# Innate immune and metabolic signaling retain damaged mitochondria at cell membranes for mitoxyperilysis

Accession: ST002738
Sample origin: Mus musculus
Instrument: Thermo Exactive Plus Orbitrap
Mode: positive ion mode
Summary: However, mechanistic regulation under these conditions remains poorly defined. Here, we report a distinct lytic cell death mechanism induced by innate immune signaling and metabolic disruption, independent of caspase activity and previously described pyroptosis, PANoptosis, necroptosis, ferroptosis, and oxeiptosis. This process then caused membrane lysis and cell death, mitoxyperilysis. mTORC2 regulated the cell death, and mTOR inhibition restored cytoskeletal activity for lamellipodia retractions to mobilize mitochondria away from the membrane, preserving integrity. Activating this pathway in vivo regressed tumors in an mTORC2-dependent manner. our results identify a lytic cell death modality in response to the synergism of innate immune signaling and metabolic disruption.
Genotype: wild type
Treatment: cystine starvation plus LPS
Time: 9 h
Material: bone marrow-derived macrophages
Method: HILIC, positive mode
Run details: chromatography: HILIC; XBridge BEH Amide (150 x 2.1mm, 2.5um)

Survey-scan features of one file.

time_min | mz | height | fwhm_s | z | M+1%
12.05 | 184.144 | 1.6e6 | 72 | 1 | 12
12.05 | 106.086 | 8.4e5 | 9 | - | -
12.05 | 170.096 | 5.9e5 | 395 | - | -
12.05 | 110.035 | 4.4e5 | 21 | - | -
12.05 | 371.314 | 2.8e5 | 385 | - | -
12.09 | 195.099 | 2.6e6 | 24 | 1 | 10
12.09 | 273.083 | 2.2e6 | 19 | 1 | 15
12.09 | 258.159 | 8.9e5 | 12 | - | -
12.09 | 137.088 | 8.5e5 | 14 | - | -
12.09 | 119.035 | 8.3e5 | 17 | - | -
12.09 | 137.003 | 6.8e5 | 17 | - | -
12.09 | 86.060 | 5.9e5 | 21 | - | -
12.09 | 559.322 | 5.8e5 | 12 | - | -
12.09 | 129.102 | 4.8e5 | 47 | - | -
12.09 | 237.134 | 3.9e5 | 26 | - | -
12.09 | 341.294 | 3.2e5 | 9 | - | -
12.09 | 226.941 | 2.6e5 | 19 | - | -
12.09 | 128.070 | 2.3e5 | 29 | - | -
12.09 | 67.029 | 2.1e5 | 21 | - | -
12.13 | 292.143 | 1.1e6 | 9 | - | -
12.13 | 196.169 | 7.2e5 | 12 | - | -
12.13 | 253.190 | 6.0e5 | 9 | - | -
12.13 | 208.169 | 5.7e5 | 12 | - | -
12.13 | 111.055 | 4.8e5 | 81 | - | -
12.13 | 352.164 | 3.6e5 | 14 | - | -
12.13 | 294.099 | 3.5e5 | 26 | - | -
12.13 | 405.138 | 2.6e5 | 9 | - | -
12.13 | 243.206 | 2.1e5 | 16 | - | -
12.17 | 250.104 | 2.5e6 | 9 | - | -
12.17 | 403.231 | 1.3e6 | 406 | - | -
12.17 | 329.158 | 4.2e5 | 304 | - | -
12.17 | 268.149 | 3.8e5 | 24 | - | -
12.17 | 146.081 | 3.3e5 | 26 | - | -
12.17 | 266.088 | 2.9e5 | 24 | - | -
12.17 | 249.196 | 2.9e5 | 12 | - | -
12.17 | 267.102 | 2.8e5 | 9 | - | -
12.17 | 133.049 | 2.6e5 | 26 | - | -
12.17 | 161.092 | 2.5e5 | 24 | - | -
12.17 | 316.283 | 2.4e5 | 12 | - | -
12.21 | 267.990 | 7.1e5 | 24 | - | -
12.21 | 372.076 | 5.6e5 | 28 | 1 | 16
12.21 | 115.063 | 5.2e5 | 21 | - | -
12.21 | 501.053 | 4.4e5 | 33 | - | -
12.21 | 268.055 | 4.4e5 | 21 | - | -
12.21 | 244.144 | 4.1e5 | 9 | - | -
12.21 | 73.076 | 3.5e5 | 45 | - | -
12.21 | 846.474 | 3.0e5 | 91 | - | -
12.21 | 268.152 | 2.9e5 | 16 | - | -
12.21 | 209.139 | 2.7e5 | 19 | - | -
12.21 | 185.165 | 2.4e5 | 17 | - | -
12.21 | 204.195 | 2.2e5 | 7 | - | -
12.25 | 284.134 | 1.5e6 | 26 | 1 | 13
12.25 | 269.185 | 1.4e6 | 9 | - | -
12.25 | 111.091 | 7.3e5 | 60 | - | -
12.25 | 73.028 | 6.4e5 | 12 | - | -
12.25 | 271.110 | 6.3e5 | 24 | - | -
12.25 | 226.191 | 4.3e5 | 9 | - | -
12.25 | 183.149 | 3.5e5 | 16 | - | -
12.25 | 451.156 | 3.2e5 | 12 | - | -
12.25 | 156.138 | 2.9e5 | 19 | - | -
12.25 | 221.095 | 2.7e5 | 33 | - | -
12.25 | 493.178 | 2.3e5 | 16 | - | -
12.25 | 167.091 | 2.3e5 | 21 | - | -
12.29 | 140.143 | 1.9e6 | 9 | - | -
12.29 | 274.091 | 1.5e6 | 14 | 1 | 17
12.29 | 292.102 | 1.1e6 | 14 | - | -
12.29 | 290.122 | 1.1e6 | 33 | 1 | 19
12.29 | 700.569 | 8.6e5 | 12 | 1 | 39
12.29 | 125.107 | 4.5e5 | 93 | - | -
12.29 | 862.620 | 4.0e5 | 12 | 1 | 40
12.29 | 520.508 | 3.6e5 | 12 | - | -
12.29 | 682.558 | 3.0e5 | 9 | - | -
12.29 | 157.013 | 2.6e5 | 397 | - | -
12.29 | 222.079 | 2.2e5 | 24 | - | -
12.33 | 268.220 | 9.0e5 | 28 | 1 | 17
12.33 | 362.758 | 6.4e5 | 12 | 2 | 61
12.33 | 101.060 | 5.3e5 | 12 | - | -
12.33 | 497.059 | 4.0e5 | 33 | - | -
12.33 | 201.159 | 2.5e5 | 9 | - | -
12.33 | 116.143 | 2.1e5 | 17 | - | -
12.33 | 204.068 | 2.1e5 | 55 | - | -
12.36 | 137.065 | 2.9e6 | 24 | - | -
12.36 | 73.028 | 6.9e5 | 9 | - | -
12.36 | 61.028 | 6.0e5 | 24 | - | -
12.36 | 499.056 | 5.7e5 | 33 | - | -
12.36 | 311.145 | 4.8e5 | 24 | - | -
12.36 | 247.143 | 4.5e5 | 21 | - | -
12.36 | 178.072 | 3.5e5 | 24 | - | -
12.36 | 69.033 | 3.4e5 | 21 | - | -
12.36 | 61.028 | 2.9e5 | 24 | - | -
12.36 | 366.151 | 2.8e5 | 17 | - | -
12.36 | 60.064 | 2.7e5 | 60 | - | -
12.36 | 153.138 | 2.4e5 | 9 | - | -
12.36 | 135.053 | 2.2e5 | 24 | - | -
12.40 | 268.218 | 1.1e6 | 24 | 1 | 14
12.40 | 172.119 | 9.9e5 | 12 | - | -
12.40 | 137.058 | 9.6e5 | 24 | - | -
12.40 | 227.125 | 9.3e5 | 19 | - | -
12.40 | 267.986 | 8.4e5 | 14 | - | -
12.40 | 71.013 | 5.1e5 | 21 | - | -
12.40 | 279.100 | 3.5e5 | 17 | - | -
12.40 | 271.205 | 2.6e5 | 347 | - | -
12.40 | 187.180 | 2.5e5 | 7 | - | -
12.40 | 150.058 | 2.1e5 | 14 | - | -
12.44 | 239.175 | 1.0e6 | 9 | - | -
12.44 | 302.195 | 4.1e5 | 7 | - | -
12.44 | 241.227 | 2.6e5 | 7 | - | -
12.44 | 318.299 | 2.4e5 | 14 | - | -
12.44 | 503.050 | 2.3e5 | 35 | - | -
12.48 | 243.170 | 4.5e5 | 10 | - | -
12.52 | 164.056 | 1.7e6 | 26 | 1 | 7
12.52 | 208.071 | 1.5e6 | 12 | 1 | 11
12.52 | 190.061 | 4.3e5 | 12 | - | -
12.52 | 115.123 | 3.6e5 | 12 | - | -
12.52 | 316.283 | 3.4e5 | 10 | - | -
12.52 | 204.086 | 2.6e5 | 22 | - | -
12.56 | 236.094 | 1.1e6 | 98 | - | -
12.56 | 215.175 | 3.5e5 | 14 | - | -
12.60 | 526.313 | 4.5e5 | 15 | 1 | 20
12.60 | 227.175 | 3.6e5 | 12 | - | -
12.60 | 195.114 | 3.2e5 | 36 | - | -
12.64 | 267.206 | 4.6e5 | 10 | - | -
12.64 | 353.115 | 2.9e5 | 53 | 1 | 18
12.64 | 451.218 | 2.1e5 | 10 | - | -
12.64 | 582.232 | 2.1e5 | 12 | - | -
12.68 | 139.050 | 1.6e6 | 19 | - | -
12.72 | 102.128 | 1.3e6 | 12 | - | -
12.72 | 361.273 | 3.6e5 | 15 | - | -
12.72 | 166.072 | 3.4e5 | 22 | - | -
12.77 | 159.051 | 2.2e6 | 22 | - | -
12.77 | 206.084 | 1.7e6 | 48 | - | -
12.77 | 116.045 | 8.7e5 | 24 | - | -
12.77 | 339.288 | 4.5e5 | 10 | - | -
12.77 | 174.055 | 3.7e5 | 19 | - | -
12.77 | 418.142 | 3.4e5 | 15 | - | -
12.81 | 88.112 | 4.7e5 | 10 | - | -
12.81 | 253.227 | 3.0e5 | 10 | - | -
12.81 | 321.193 | 3.0e5 | 14 | - | -
12.85 | 202.107 | 7.0e5 | 31 | - | -
12.85 | 161.117 | 6.9e5 | 399 | 1 | 8
12.85 | 281.116 | 6.5e5 | 22 | 1 | 9
12.85 | 171.090 | 6.3e5 | 10 | - | -
12.85 | 184.096 | 3.3e5 | 31 | - | -
12.85 | 171.173 | 2.8e5 | 10 | - | -
12.85 | 605.307 | 2.6e5 | 10 | - | -
12.85 | 72.081 | 2.6e5 | 17 | - | -
12.89 | 601.333 | 2.0e6 | 10 | - | -
12.89 | 136.112 | 1.9e6 | 12 | 1 | 9
12.89 | 153.138 | 1.6e6 | 10 | - | -
12.89 | 260.185 | 1.0e6 | 10 | 1 | 12
12.89 | 341.304 | 7.3e5 | 10 | 1 | 22
12.89 | 162.149 | 5.7e5 | 12 | - | -
12.89 | 499.056 | 5.5e5 | 12 | - | -
12.89 | 114.091 | 5.4e5 | 14 | - | -
12.89 | 96.081 | 4.2e5 | 12 | - | -
12.89 | 391.175 | 3.6e5 | 12 | - | -
12.89 | 225.159 | 2.2e5 | 10 | - | -
12.93 | 603.291 | 9.7e5 | 10 | - | -
12.93 | 587.354 | 8.9e5 | 10 | - | -
12.93 | 621.301 | 5.6e5 | 7 | - | -
12.93 | 132.102 | 3.4e5 | 12 | - | -
12.93 | 126.066 | 2.9e5 | 27 | - | -
12.93 | 152.057 | 2.7e5 | 29 | - | -
12.97 | 180.159 | 2.8e6 | 404 | - | -
12.97 | 173.164 | 1.8e6 | 12 | 1 | 10
12.97 | 157.133 | 1.7e6 | 10 | - | -
12.97 | 581.307 | 1.4e6 | 10 | - | -
12.97 | 172.156 | 1.2e6 | 10 | - | -
12.97 | 599.318 | 5.4e5 | 7 | - | -
12.97 | 155.154 | 4.8e5 | 10 | - | -
12.97 | 265.195 | 2.3e5 | 14 | 2 | 34
12.97 | 130.065 | 2.2e5 | 10 | - | -
13.01 | 292.102 | 2.6e6 | 15 | 1 | 12
13.01 | 318.180 | 1.0e6 | 17 | 1 | 18
13.01 | 585.338 | 4.4e5 | 10 | - | -
13.01 | 180.076 | 2.1e5 | 22 | - | -
13.05 | 143.118 | 2.4e6 | 12 | 1 | 7
13.05 | 700.569 | 5.6e5 | 12 | 1 | 42
13.05 | 862.621 | 4.7e5 | 10 | 1 | 48
13.05 | 520.508 | 3.5e5 | 10 | 1 | 37
13.05 | 169.133 | 3.2e5 | 17 | - | -
13.05 | 682.558 | 2.2e5 | 10 | - | -
13.05 | 538.519 | 2.1e5 | 10 | - | -
13.05 | 577.362 | 2.1e5 | 10 | 2 | 60
13.09 | 599.547 | 2.7e6 | 15 | 1 | 34
13.09 | 213.196 | 1.1e6 | 10 | 1 | 14
13.09 | 125.107 | 9.7e5 | 12 | - | -
13.09 | 132.138 | 2.2e5 | 17 | - | -
13.13 | 377.144 | 1.1e6 | 12 | 1 | 21
13.13 | 239.211 | 4.0e5 | 10 | - | -
13.13 | 88.112 | 3.6e5 | 12 | - | -
13.13 | 309.157 | 2.2e5 | 10 | - | -
13.17 | 74.096 | 2.0e6 | 10 | - | -
13.17 | 265.154 | 1.8e6 | 33 | 1 | 14
13.21 | 221.169 | 1.0e6 | 12 | 2 | 27
13.21 | 199.180 | 6.7e5 | 12 | - | -
13.21 | 441.331 | 3.5e5 | 14 | - | -
13.25 | 246.206 | 2.5e6 | 19 | 1 | 13
13.25 | 187.144 | 1.8e6 | 14 | 1 | 9
13.25 | 465.344 | 1.0e6 | 10 | - | -
